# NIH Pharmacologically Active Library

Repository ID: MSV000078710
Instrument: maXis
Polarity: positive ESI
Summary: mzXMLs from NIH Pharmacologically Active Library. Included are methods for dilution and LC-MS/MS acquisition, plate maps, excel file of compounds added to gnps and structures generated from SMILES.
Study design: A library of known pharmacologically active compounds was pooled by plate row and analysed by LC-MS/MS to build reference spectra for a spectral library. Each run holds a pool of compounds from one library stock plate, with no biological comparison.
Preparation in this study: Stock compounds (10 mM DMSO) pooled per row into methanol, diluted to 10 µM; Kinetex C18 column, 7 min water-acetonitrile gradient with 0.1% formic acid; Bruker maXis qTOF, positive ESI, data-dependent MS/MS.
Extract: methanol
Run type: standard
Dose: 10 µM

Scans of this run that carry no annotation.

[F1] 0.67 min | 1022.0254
1001.892 / 16.04
944.987 / 17.92
944.938 / 31.13
944.130 / 23.58
943.990 / 100.00
901.897 / 20.75
834.596 / 15.10
833.298 / 11.32
747.718 / 21.70
715.644 / 39.62
707.384 / 4.72
682.786 / 32.08
591.608 / 21.70
526.342 / 10.38
382.444 / 13.21
183.813 / 18.87
101.005 / 77.34

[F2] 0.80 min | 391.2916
327.156 / 29.05
318.751 / 35.89
309.145 / 31.62
243.062 / 27.34
232.123 / 17.94
227.060 / 34.18
209.232 / 49.56
191.923 / 26.49
149.857 / 24.78
149.022 / 100.00

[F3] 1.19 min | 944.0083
943.997 / 100.00
859.429 / 16.93
858.373 / 15.32
787.579 / 10.49
729.937 / 29.03
706.078 / 31.45
701.737 / 33.86
683.962 / 21.78
679.239 / 10.49
671.362 / 15.32
669.898 / 10.49
669.512 / 15.32
660.551 / 14.51
636.828 / 14.51
632.751 / 23.39
621.646 / 25.00
614.649 / 29.83
587.887 / 8.06
573.723 / 12.10
539.732 / 26.61
530.717 / 30.64
442.985 / 31.45
413.257 / 31.45
301.211 / 29.83
208.211 / 4.03
107.974 / 41.14

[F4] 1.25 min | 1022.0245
1001.914 / 39.14
985.970 / 39.14
945.993 / 32.62
945.026 / 34.79
944.004 / 100.00
854.711 / 23.91
844.784 / 55.42
841.877 / 31.52
810.148 / 7.61
806.634 / 47.83
802.722 / 31.52
801.544 / 19.57
762.019 / 19.57
740.635 / 38.04
616.749 / 33.69
574.768 / 18.48
543.981 / 25.00
294.210 / 5.44
175.035 / 42.38
158.970 / 41.31

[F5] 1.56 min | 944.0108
839.798 / 93.37
825.847 / 22.23
823.058 / 64.43
820.074 / 86.66
817.751 / 51.13
735.659 / 73.32
730.728 / 88.92
686.057 / 100.00
652.697 / 24.45
608.728 / 57.76
512.769 / 71.10
467.825 / 95.55
425.123 / 17.77
371.916 / 64.43
132.993 / 77.77
107.970 / 93.37

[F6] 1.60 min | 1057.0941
989.571 / 25.51
965.898 / 35.72
949.392 / 30.62
949.232 / 19.38
946.003 / 41.85
945.398 / 8.16
944.967 / 45.92
944.106 / 40.82
943.999 / 100.00
943.964 / 69.38
934.068 / 31.64
931.885 / 31.64
902.831 / 19.38
896.640 / 38.77
868.725 / 22.45
828.611 / 32.64
790.010 / 32.64
775.638 / 23.47
772.388 / 21.42
692.782 / 24.49
649.674 / 18.37
574.000 / 5.10
534.782 / 24.49
498.235 / 48.97
495.071 / 5.10
478.941 / 29.59
413.281 / 35.72
394.867 / 39.79
139.011 / 29.59
137.074 / 35.72
136.075 / 74.51
132.904 / 35.72
116.134 / 37.74

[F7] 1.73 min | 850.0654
809.960 / 26.22
809.048 / 32.79
808.078 / 36.06
808.003 / 100.00
786.032 / 26.22
764.630 / 22.13
675.976 / 30.32
629.136 / 31.15
626.643 / 8.20
578.644 / 18.03
463.226 / 34.42
443.014 / 36.89
392.678 / 24.58
342.952 / 22.13
301.197 / 38.53
301.159 / 36.06
250.910 / 21.31
242.098 / 4.10
175.992 / 15.58

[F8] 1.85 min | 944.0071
845.922 / 84.76
844.089 / 17.39
843.857 / 56.49
838.402 / 76.08
822.801 / 54.34
694.669 / 67.36
641.130 / 23.91
627.899 / 100.00
544.724 / 63.02
484.743 / 95.62
459.170 / 73.89
444.964 / 15.22
443.500 / 23.91
442.880 / 15.22
175.027 / 80.38

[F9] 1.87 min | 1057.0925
1039.907 / 15.65
995.930 / 51.32
945.385 / 7.82
944.995 / 100.00
943.985 / 79.98
941.998 / 31.30
929.602 / 20.87
886.869 / 18.26
847.746 / 23.47
830.686 / 24.35
737.700 / 22.61
723.734 / 22.61
706.696 / 32.18
687.495 / 25.22
682.744 / 35.64
679.197 / 34.79
647.115 / 46.09
617.736 / 21.74
581.750 / 22.61
136.072 / 33.91
125.850 / 21.74

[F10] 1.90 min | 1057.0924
1039.939 / 20.91
1013.024 / 20.00
946.616 / 14.55
946.254 / 15.45
946.003 / 29.10
944.982 / 28.17
943.988 / 100.00
882.849 / 39.99
843.625 / 10.91
841.367 / 10.00
838.857 / 23.63
834.758 / 31.81
823.257 / 33.64
788.428 / 22.73
753.815 / 22.73
739.096 / 23.63
689.104 / 33.64
676.699 / 27.27
654.691 / 25.46
631.975 / 21.81
424.310 / 30.00
278.169 / 4.54
140.060 / 36.35
138.049 / 20.91
138.018 / 27.27
136.073 / 84.52

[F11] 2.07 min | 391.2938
335.201 / 18.79
316.878 / 23.49
286.754 / 24.83
149.024 / 100.00
121.028 / 22.14

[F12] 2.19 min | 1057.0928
945.998 / 12.50
945.588 / 9.09
944.985 / 48.85
944.217 / 23.29
943.991 / 77.29
893.598 / 15.91
863.442 / 22.73
813.272 / 12.50
800.298 / 7.95
795.839 / 23.86
768.940 / 3.98
710.310 / 19.89
688.681 / 17.04
625.732 / 19.32
621.165 / 13.07
504.765 / 14.77
415.789 / 7.95
216.128 / 29.54
154.084 / 15.91
136.074 / 100.00
133.113 / 32.40
114.035 / 16.48

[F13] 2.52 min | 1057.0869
1037.964 / 26.22
1011.986 / 9.01
945.019 / 33.62
944.095 / 23.77
943.988 / 100.00
911.313 / 16.39
777.008 / 17.21
678.980 / 31.96
633.783 / 21.31
617.075 / 21.31
462.807 / 18.03
440.141 / 4.10
413.261 / 33.62
136.077 / 54.10
133.984 / 28.69
125.935 / 40.99
107.963 / 34.42

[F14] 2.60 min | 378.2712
362.257 / 54.12
361.288 / 100.00
361.257 / 55.77
360.250 / 75.44
356.157 / 8.20
353.076 / 54.12
306.791 / 78.73
288.911 / 60.66
287.043 / 68.90
276.960 / 80.38
270.945 / 59.06
259.052 / 45.93
236.942 / 67.25
227.147 / 67.25
216.105 / 90.21
208.981 / 62.31
193.113 / 70.54
170.988 / 72.14
148.098 / 60.66
135.116 / 68.90
107.051 / 80.38
88.980 / 39.37

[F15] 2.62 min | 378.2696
378.264 / 100.00
364.351 / 3.96
361.261 / 16.33
360.246 / 21.78
352.789 / 15.84
332.205 / 16.33
328.226 / 19.80
315.713 / 27.73
313.200 / 19.31
312.310 / 11.88
294.923 / 22.78
279.157 / 23.27
214.032 / 20.30
213.183 / 29.20
174.951 / 13.87
174.033 / 11.88
169.098 / 5.94
137.099 / 16.83
125.121 / 15.84

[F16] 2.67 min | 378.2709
361.259 / 60.86
360.297 / 31.05
360.250 / 100.00
344.845 / 24.84
332.226 / 32.29
329.232 / 26.71
328.231 / 26.09
321.397 / 23.60
301.844 / 33.53
301.170 / 22.98
300.234 / 26.71
295.193 / 24.84
277.888 / 24.22
257.749 / 24.84
243.134 / 29.81
234.894 / 32.91
213.125 / 27.33
206.918 / 29.19
205.090 / 24.22
203.116 / 30.43
197.128 / 26.71
195.110 / 24.84
194.110 / 26.09
193.075 / 25.47
173.989 / 25.47
172.153 / 31.67
171.071 / 25.47
170.070 / 21.74
163.990 / 24.84
143.088 / 33.53
137.059 / 31.05
123.042 / 37.25
119.154 / 24.22
119.104 / 22.98
119.083 / 32.91
90.014 / 24.84

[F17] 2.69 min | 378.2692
361.255 / 14.77
360.254 / 100.00
360.154 / 13.43
328.229 / 16.11
325.280 / 16.45
320.003 / 13.43
316.874 / 14.77
316.839 / 16.45
311.874 / 19.81
300.697 / 15.77
300.221 / 14.77
282.188 / 13.43
253.901 / 13.09
249.157 / 20.47
233.131 / 14.77
231.862 / 13.77
227.153 / 17.45
227.090 / 13.09
203.883 / 18.13
199.148 / 13.09
197.133 / 14.43
190.077 / 15.11
181.852 / 13.09
180.100 / 14.77
175.156 / 15.11
173.129 / 15.11
170.993 / 24.50
164.145 / 14.77
151.114 / 14.09
145.096 / 19.47
135.127 / 18.46
131.168 / 15.43
131.029 / 17.11
124.115 / 13.43
122.092 / 14.43
109.095 / 13.09

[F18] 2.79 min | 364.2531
362.241 / 18.98
347.237 / 18.35
346.235 / 100.00
346.092 / 24.05
331.106 / 13.29
328.219 / 33.52
314.223 / 21.52
310.827 / 27.84
280.322 / 15.82
247.119 / 27.84
245.978 / 20.24
227.150 / 15.82
226.946 / 20.88
206.028 / 20.88
203.074 / 16.45
199.148 / 25.94
197.961 / 18.98
195.118 / 25.31
194.124 / 37.33
188.061 / 20.88
185.128 / 21.52
175.119 / 34.18
157.106 / 19.62
148.869 / 20.88
133.099 / 24.67
123.039 / 25.31
110.096 / 22.78

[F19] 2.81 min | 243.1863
202.113 / 21.91
196.116 / 14.75
192.133 / 19.52
167.077 / 19.92
158.919 / 15.54
128.106 / 31.08
123.116 / 21.51
118.066 / 16.33
107.959 / 9.16
102.091 / 100.00
95.072 / 19.13
94.063 / 19.52

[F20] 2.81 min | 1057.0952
980.987 / 31.18
956.039 / 15.05
947.829 / 25.81
947.669 / 12.90
946.996 / 23.66
943.975 / 55.91
943.630 / 53.76
925.365 / 20.43
859.965 / 24.73
827.981 / 29.03
774.707 / 41.94
708.332 / 27.95
637.752 / 41.94
625.632 / 21.51
617.766 / 27.95
316.145 / 47.31
288.918 / 35.47
141.086 / 62.35
136.115 / 15.05
136.076 / 100.00
133.982 / 40.87
132.984 / 38.72
107.972 / 52.69

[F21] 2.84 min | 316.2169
301.173 / 17.40
274.030 / 10.44
272.891 / 9.56
272.868 / 13.48
272.070 / 20.87
260.056 / 14.34
247.082 / 19.57
237.083 / 15.22
232.982 / 16.96
217.033 / 7.82
216.124 / 100.00
182.093 / 22.17
177.098 / 17.40
176.094 / 33.47
170.985 / 14.78
168.085 / 21.74
159.073 / 22.61
159.064 / 35.23
147.078 / 12.18
146.947 / 10.44
145.050 / 15.22
144.064 / 13.92
139.014 / 26.95
135.841 / 18.70
135.125 / 17.40
134.090 / 15.65
127.061 / 18.26
123.112 / 22.17
119.964 / 16.52
115.042 / 20.43
114.008 / 6.96
107.051 / 18.26
105.946 / 20.43
99.038 / 16.09
72.023 / 22.61
46.037 / 19.13

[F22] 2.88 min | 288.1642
235.953 / 5.39
222.132 / 5.51
206.932 / 6.02
178.943 / 5.26
155.972 / 6.27
151.087 / 5.76
150.094 / 39.60
145.088 / 6.39
136.100 / 7.14
134.074 / 6.02
133.063 / 16.54
132.082 / 6.02
125.012 / 5.51
122.068 / 10.15
121.064 / 100.00
120.942 / 5.26
116.048 / 5.01
115.054 / 6.52
108.055 / 5.14
107.052 / 5.64
105.070 / 18.42
104.057 / 11.53
103.083 / 5.89
103.054 / 24.56
102.047 / 10.15
93.068 / 16.16
92.064 / 5.89
91.055 / 6.39
78.922 / 6.27
74.949 / 6.39
70.923 / 5.01
63.075 / 5.51
52.903 / 5.64

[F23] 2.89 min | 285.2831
280.845 / 19.40
272.250 / 13.79
270.146 / 11.21
241.996 / 22.41
239.766 / 5.17
171.102 / 16.38
163.112 / 15.94
150.176 / 7.76
150.089 / 100.00
148.076 / 16.81
139.004 / 14.22
136.082 / 17.24
133.067 / 50.44
121.063 / 84.03
120.047 / 10.35
114.889 / 21.98
103.053 / 38.35
102.098 / 21.56
93.068 / 15.94
91.055 / 21.12
83.113 / 19.40

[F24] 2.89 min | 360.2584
360.255 / 79.39
343.243 / 42.26
341.232 / 34.01
329.229 / 72.17
328.240 / 100.00
324.935 / 32.98
316.913 / 21.66
266.154 / 38.13
264.092 / 46.39
237.135 / 60.84
221.134 / 39.18
181.071 / 32.98
175.022 / 24.74

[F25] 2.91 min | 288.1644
270.140 / 3.64
210.249 / 3.19
197.111 / 3.19
192.875 / 3.51
186.195 / 3.83
152.094 / 3.19
151.093 / 2.94
150.091 / 21.01
149.085 / 4.53
135.069 / 5.43
135.047 / 2.94
134.055 / 3.83
133.065 / 18.71
131.052 / 3.32
122.068 / 9.77
121.065 / 100.00
119.124 / 3.32
116.057 / 2.94
107.044 / 9.52
105.070 / 16.92
104.054 / 4.85
103.079 / 2.94
103.054 / 41.46
102.051 / 3.13
97.110 / 3.32
94.076 / 3.77
94.017 / 3.07
93.070 / 10.16
91.051 / 10.41
85.896 / 3.19
60.893 / 3.07

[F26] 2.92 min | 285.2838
270.148 / 12.30
195.099 / 5.42
182.778 / 4.90
150.092 / 65.48
147.073 / 5.42
145.048 / 6.74
135.067 / 5.29
134.088 / 7.14
133.066 / 14.69
131.049 / 6.48
128.115 / 5.42
123.121 / 6.35
121.161 / 8.20
121.065 / 100.00
115.053 / 6.74
107.050 / 5.55
105.071 / 20.24
105.028 / 4.90
103.055 / 39.01
102.047 / 5.55
93.079 / 6.09
91.070 / 8.20
91.053 / 12.30
89.863 / 6.22
61.983 / 5.03
58.930 / 5.82

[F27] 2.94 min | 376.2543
361.266 / 100.00
358.236 / 44.95
349.212 / 46.07
326.211 / 44.95
312.190 / 52.81
296.076 / 47.19
281.166 / 43.80
280.225 / 40.45
274.178 / 68.56
271.118 / 58.41
270.172 / 42.69
260.270 / 39.33
252.144 / 41.57
246.972 / 43.80
239.159 / 46.07
237.130 / 40.45
235.147 / 51.69
209.137 / 60.64
203.108 / 52.81
197.143 / 46.07
187.161 / 43.80
185.127 / 40.45
184.121 / 46.07
183.119 / 53.93
158.962 / 58.41
146.111 / 53.93
143.079 / 44.95
140.100 / 52.81
137.059 / 38.21
121.063 / 40.45
117.072 / 43.80
109.064 / 52.81
104.973 / 44.95
98.088 / 44.95
95.050 / 53.93
77.905 / 46.07

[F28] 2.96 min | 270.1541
216.032 / 30.20
203.114 / 32.08
202.114 / 52.83
150.098 / 56.59
145.048 / 37.74
141.153 / 26.42
121.094 / 45.29
121.062 / 100.00
115.052 / 37.74
105.067 / 72.66
103.061 / 40.58
99.040 / 53.76

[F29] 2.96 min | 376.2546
361.257 / 80.25
359.837 / 48.66
330.211 / 86.82
326.207 / 52.64
315.190 / 60.50
312.039 / 67.11
302.203 / 50.00
298.843 / 57.91
285.051 / 52.64
281.153 / 48.66
274.182 / 48.66
269.198 / 57.91
254.130 / 65.77
213.134 / 47.36
211.138 / 51.30
209.131 / 61.84
209.091 / 65.77
197.106 / 65.77
195.113 / 67.11
187.120 / 59.20
185.130 / 59.20
183.113 / 61.84
175.038 / 47.36
173.865 / 50.00
170.070 / 55.27
169.104 / 71.05
155.089 / 52.64
144.100 / 59.20
143.091 / 56.57
137.054 / 59.20
131.090 / 64.48
124.115 / 53.93
121.065 / 56.57
117.949 / 100.00
109.066 / 52.64
98.094 / 57.91

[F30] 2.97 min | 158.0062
154.065 / 77.17
143.075 / 100.00
142.062 / 82.46
116.929 / 38.59

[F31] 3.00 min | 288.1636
264.908 / 19.51
242.885 / 20.00
240.040 / 22.92
228.114 / 23.90
208.933 / 20.00
202.107 / 39.01
190.959 / 26.34
187.096 / 18.05
183.104 / 19.02
158.929 / 22.92
150.089 / 51.22
145.050 / 36.60
143.095 / 26.83
141.016 / 26.34
140.135 / 17.57
135.069 / 18.54
134.951 / 17.57
133.067 / 55.13
128.109 / 21.46
124.121 / 29.27
123.118 / 52.20
121.066 / 68.31
120.079 / 17.08
117.069 / 30.74
117.052 / 23.41
116.949 / 21.46
116.102 / 20.48
109.064 / 27.32
105.065 / 21.46
103.056 / 47.80
102.091 / 100.00
101.025 / 19.02
100.051 / 16.59
99.046 / 21.46
97.983 / 18.05

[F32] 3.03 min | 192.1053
182.075 / 15.34
181.076 / 49.44
174.094 / 23.29
164.073 / 22.16
158.058 / 22.73
150.836 / 24.43
150.092 / 100.00
149.081 / 26.15
148.079 / 18.18
143.098 / 19.89
139.070 / 16.48
135.066 / 34.08
134.061 / 58.54
132.081 / 45.46
127.953 / 21.02
122.057 / 26.15
108.088 / 26.15
108.069 / 28.98
107.073 / 82.96
106.123 / 7.39
106.065 / 48.85
93.068 / 23.86
91.055 / 15.91
56.901 / 23.29
54.068 / 22.73

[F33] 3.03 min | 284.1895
256.069 / 18.10
228.114 / 17.20
205.016 / 15.83
203.112 / 18.10
202.170 / 4.98
202.108 / 72.85
184.107 / 19.46
171.061 / 21.72
170.086 / 7.24
163.931 / 21.26
162.076 / 23.54
154.079 / 18.10
151.119 / 22.17
146.056 / 17.20
145.049 / 100.00
143.096 / 20.81
141.122 / 24.89
133.961 / 20.36
127.039 / 14.48
124.115 / 17.65
123.120 / 64.26
121.098 / 19.91
102.093 / 38.92
99.041 / 28.96
95.087 / 40.72
74.937 / 26.71
56.035 / 16.28

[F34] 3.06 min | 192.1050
187.207 / 45.63
185.927 / 42.72
181.205 / 14.56
181.069 / 30.10
174.091 / 27.17
170.959 / 48.54
168.923 / 45.63
151.097 / 27.17
150.091 / 39.79
149.081 / 82.52
148.076 / 55.32
135.065 / 38.84
135.023 / 32.03
134.968 / 32.03
134.062 / 100.00
132.090 / 44.65
132.074 / 43.70
121.971 / 24.27
120.084 / 42.72
110.125 / 29.13
109.079 / 57.28
108.076 / 85.45
107.071 / 35.91
106.063 / 37.87
105.991 / 34.96

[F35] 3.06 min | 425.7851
406.303 / 19.54
361.208 / 14.94
344.841 / 17.81
341.240 / 18.40
341.042 / 20.69
338.038 / 27.59
335.850 / 20.69
328.223 / 21.84
324.233 / 43.68
312.029 / 18.40
309.201 / 21.84
301.315 / 17.24
299.879 / 4.60
285.183 / 54.00
284.691 / 33.91
228.132 / 21.84
221.996 / 18.97
211.084 / 24.71
202.249 / 9.77
202.107 / 100.00
184.136 / 64.36
174.020 / 30.47
170.972 / 24.71
167.160 / 21.84
157.028 / 31.62
147.191 / 24.13
145.057 / 36.79
145.000 / 27.00
137.129 / 20.69
128.987 / 16.66
124.121 / 27.00
123.122 / 18.97
95.087 / 22.41

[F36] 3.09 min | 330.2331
244.890 / 26.76
162.058 / 23.24
158.929 / 17.60
153.127 / 24.65
143.113 / 30.27
141.018 / 21.13
123.112 / 22.53
116.104 / 100.00
115.045 / 38.72

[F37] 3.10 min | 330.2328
314.208 / 12.27
299.194 / 14.50
275.118 / 17.85
269.898 / 15.61
252.919 / 14.12
207.944 / 11.15
206.944 / 9.67
202.108 / 12.63
198.183 / 11.52
197.128 / 17.10
193.855 / 13.01
174.906 / 21.56
172.930 / 13.76
163.878 / 19.34
157.103 / 14.87
147.114 / 12.63
145.045 / 16.72
142.128 / 10.78
142.095 / 21.19
123.114 / 40.14
117.111 / 17.85
116.105 / 100.00
115.037 / 15.61
108.087 / 18.96

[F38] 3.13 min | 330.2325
228.114 / 12.50
202.108 / 10.28
201.110 / 15.83
174.901 / 9.17
172.067 / 10.28
164.932 / 11.66
163.150 / 10.55
162.985 / 11.94
151.073 / 6.11
143.129 / 12.78
142.124 / 43.33
127.097 / 8.06
126.051 / 14.72
124.124 / 9.72
123.116 / 35.01
117.110 / 26.95
116.107 / 100.00
116.083 / 13.89
116.046 / 10.00
115.043 / 20.00
111.094 / 9.17
110.098 / 8.33
109.098 / 6.95
108.085 / 17.50
95.079 / 10.00
93.070 / 11.39

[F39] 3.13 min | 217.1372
187.092 / 27.83
186.932 / 46.39
176.944 / 34.01
170.162 / 5.15
147.077 / 100.00
140.992 / 31.96
134.963 / 35.06
127.054 / 11.34
117.952 / 34.01
116.048 / 54.64
108.083 / 45.36
107.051 / 39.18
95.064 / 64.94
92.063 / 48.46
91.063 / 39.18
57.010 / 37.11
47.929 / 38.13

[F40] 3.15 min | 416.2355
396.228 / 17.93
345.137 / 21.08
329.883 / 14.79
318.353 / 19.73
304.852 / 17.49
301.875 / 28.71
300.883 / 10.76
292.842 / 16.14
271.906 / 17.49
243.140 / 16.14
237.095 / 17.04
229.071 / 15.70
228.119 / 20.18
227.084 / 18.38
219.043 / 13.45
216.122 / 61.43
213.997 / 21.08
202.833 / 10.31
202.258 / 9.42
202.105 / 51.56
184.091 / 17.93
164.927 / 15.70
159.066 / 31.40
156.844 / 13.00
151.937 / 22.42
145.050 / 100.00
143.084 / 20.63
126.992 / 17.04
123.119 / 13.90
115.038 / 15.25
110.912 / 22.42
102.093 / 29.59
101.023 / 15.70
101.009 / 14.79
99.041 / 20.18
75.907 / 9.42
